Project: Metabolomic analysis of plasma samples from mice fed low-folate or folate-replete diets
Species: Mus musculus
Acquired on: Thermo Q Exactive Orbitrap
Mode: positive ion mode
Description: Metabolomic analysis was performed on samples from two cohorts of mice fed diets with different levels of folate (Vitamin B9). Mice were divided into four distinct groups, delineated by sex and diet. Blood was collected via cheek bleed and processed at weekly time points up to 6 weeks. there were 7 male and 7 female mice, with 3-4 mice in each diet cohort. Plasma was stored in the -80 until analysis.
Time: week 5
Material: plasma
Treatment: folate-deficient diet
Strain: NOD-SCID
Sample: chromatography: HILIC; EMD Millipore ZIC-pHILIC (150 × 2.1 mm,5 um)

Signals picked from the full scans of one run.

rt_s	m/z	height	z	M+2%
280	254.069	1.0e5	-	-
280	167.076	9.5e4	-	-
280	416.027	7.7e4	-	-
282	176.082	2.0e5	-	-
282	91.971	1.3e5	-	-
282	292.065	1.3e5	-	-
282	289.047	9.7e4	-	-
282	167.034	7.8e4	-	-
282	168.102	6.8e4	-	-
282	816.641	6.0e4	-	-
283	325.154	5.7e5	-	-
283	328.172	5.4e5	-	-
283	103.087	3.6e5	-	-
283	221.121	3.5e5	-	-
283	136.048	1.6e5	-	-
283	86.071	1.5e5	-	-
283	212.080	1.4e5	-	-
283	139.067	1.4e5	-	-
283	97.076	1.3e5	-	-
283	87.510	1.2e5	-	-
283	154.123	9.3e4	-	-
283	80.049	8.7e4	-	-
283	137.082	8.6e4	-	-
283	212.113	8.1e4	-	-
283	185.092	7.4e4	-	-
283	138.103	6.6e4	-	-
283	234.185	6.1e4	-	-
284	339.140	3.3e5	-	-
284	116.079	1.6e5	-	-
284	89.090	1.1e5	-	-
284	142.098	9.2e4	-	-
284	228.123	8.6e4	-	-
284	145.979	8.0e4	-	-
284	636.554	6.6e4	-	-
284	849.770	6.5e4	-	-
285	165.114	6.0e5	-	-
285	342.160	3.2e5	-	-
285	117.081	2.2e5	-	-
285	233.163	1.4e5	-	-
285	621.815	1.3e5	-	-
